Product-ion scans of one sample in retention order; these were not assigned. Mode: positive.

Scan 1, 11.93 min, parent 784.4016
158.964   4
164.920   4
226.952   22
232.908   4
410.232   3
648.425   100
649.429   37
650.429   12
716.413   7

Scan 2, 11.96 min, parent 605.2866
142.939   21
164.921   100
166.916   8
182.931   4
200.954   20
226.955   5
336.927   4
603.405   4

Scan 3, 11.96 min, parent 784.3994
158.964   7
164.919   4
226.951   20
232.909   5
362.923   3
410.231   4
430.913   3
648.426   100
649.429   36
650.427   12
651.419   3
716.411   8
717.409   4

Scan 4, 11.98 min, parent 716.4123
158.963   4
226.951   6
232.908   3
410.231   6
458.192   3
648.424   100
649.427   41
650.431   14

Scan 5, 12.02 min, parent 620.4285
90.976   3
142.939   24
158.968   3
172.982   2
216.921   3
226.953   8
240.967   5
347.098   8
382.204   6
393.969   3
415.971   2
455.987   5
475.998   2
477.989   6
537.294   3
540.006   17
541.003   3
558.025   4
618.416   19
620.429   100

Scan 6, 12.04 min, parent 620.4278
90.975   4
142.939   27
158.966   7
160.952   2
216.922   4
226.951   11
316.960   2
334.243   2
347.096   8
348.099   2
382.199   6
415.975   3
455.993   3
475.993   5
477.986   4
537.292   3
540.005   19
558.011   4
618.411   14
620.427   100

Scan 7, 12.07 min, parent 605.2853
90.976   3
142.939   18
158.966   4
164.921   100
166.915   9
200.955   16
226.951   8
336.928   5
537.292   3
603.411   5

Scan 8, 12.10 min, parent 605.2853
142.940   16
164.921   100
166.917   5
200.953   18
226.952   6
336.932   3
603.409   3

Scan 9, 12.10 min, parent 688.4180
158.963   8
200.954   5
216.924   6
226.951   20
336.930   3
362.931   3
410.234   7
618.418   15
619.417   4
620.428   100
621.430   34
622.430   10
648.422   8
649.430   7
685.435   24
686.444   17
686.801   5
688.420   4

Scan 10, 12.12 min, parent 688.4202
158.965   15
200.952   4
216.924   8
226.952   18
240.964   3
347.093   4
618.417   12
619.422   5
620.430   100
621.435   39
622.436   15
623.438   3
648.425   7
685.368   4
685.433   15
686.439   15
686.798   3

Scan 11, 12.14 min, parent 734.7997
90.976   4
158.965   25
226.952   100
294.937   4
362.927   17
430.913   6
663.443   10
664.439   7

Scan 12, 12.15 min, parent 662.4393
90.977   5
158.964   17
226.953   35
320.864   3
362.924   2
396.218   20
397.226   2
422.228   2
424.245   2
430.916   2
591.482   3
591.526   3
592.401   8
593.403   3
620.435   3
660.424   18
662.440   100

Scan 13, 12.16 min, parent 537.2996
142.939   71
144.935   7
200.952   29
256.270   5
281.295   23
282.281   100
283.282   21
284.287   7
299.306   24

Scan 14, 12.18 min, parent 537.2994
142.939   78
144.934   5
160.949   7
200.952   33
256.261   5
281.295   20
282.281   100
283.283   26
299.304   14
300.309   4
311.292   7

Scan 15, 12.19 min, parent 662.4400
90.976   5
158.963   10
226.952   28
320.859   3
396.217   15
397.217   3
410.222   2
422.230   2
424.258   2
592.397   6
593.406   2
620.427   10
621.428   3
660.425   13
662.441   100

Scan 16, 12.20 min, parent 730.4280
90.977   7
158.965   30
216.925   5
226.953   97
252.969   4
294.944   4
362.926   7
396.205   5
592.398   5
660.426   17
661.433   8
662.440   100
663.447   36
664.443   13
665.443   6
686.445   4
730.428   5

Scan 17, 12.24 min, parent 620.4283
90.976   3
142.939   10
158.964   3
200.953   1
216.924   1
226.952   4
347.096   4
348.099   1
382.201   2
393.965   1
410.232   1
415.972   2
455.988   2
475.998   3
477.987   2
536.444   2
537.302   1
540.007   7
541.019   1
558.017   3
618.415   6
620.430   100

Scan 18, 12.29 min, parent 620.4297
90.978   1
142.938   6
158.962   1
164.921   1
172.979   1
200.956   1
216.923   2
226.955   3
240.964   1
308.954   1
331.950   1
347.092   3
348.099   1
382.204   2
393.968   1
413.977   1
415.972   1
455.987   1
475.988   2
477.991   2
536.440   1
537.304   1
540.004   6
541.014   2
558.014   2
618.417   8
620.429   100

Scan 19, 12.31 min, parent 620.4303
83.060   1
142.939   6
158.965   2
164.920   1
172.980   1
200.952   1
216.923   1
226.954   3
240.967   1
247.932   1
331.950   1
347.095   3
382.204   1
393.978   1
413.977   1
415.968   1
455.988   1
475.998   2
477.990   2
536.440   1
540.007   5
541.007   1
558.018   2
618.415   5
620.430   100

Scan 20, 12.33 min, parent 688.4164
158.965   6
216.925   4
226.953   8
618.416   5
619.419   3
620.430   100
621.433   40
622.433   15
648.426   7
685.440   5
686.449   4

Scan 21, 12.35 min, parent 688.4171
158.965   6
216.922   7
226.952   11
410.236   4
618.408   6
620.428   100
621.434   41
622.433   11
648.430   8
649.431   4
685.432   4
686.446   3

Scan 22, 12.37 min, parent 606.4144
90.976   2
142.939   11
164.921   61
166.916   3
200.953   48
226.954   4
239.203   4
336.927   7
348.258   8
586.451   3
604.321   2
604.395   4
606.414   100

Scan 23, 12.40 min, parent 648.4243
164.921   1
347.100   1
396.216   2
410.232   20
411.237   4
412.229   1
436.211   2
437.216   1
606.415   1
646.410   3
648.424   100

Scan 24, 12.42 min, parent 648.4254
158.963   1
164.921   2
174.952   1
200.953   1
226.952   2
252.877   1
347.095   3
396.218   2
410.231   20
411.236   4
412.231   1
436.214   1
447.162   1
646.410   3
648.425   100

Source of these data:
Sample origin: Kyphosus hawaiiensis
Instrument: maXis
Preparation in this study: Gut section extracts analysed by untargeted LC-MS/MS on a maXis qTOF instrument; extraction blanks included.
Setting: farmed
Material: hindgut
Treatment: mixed Sargassum and Gracilaria diet
Title: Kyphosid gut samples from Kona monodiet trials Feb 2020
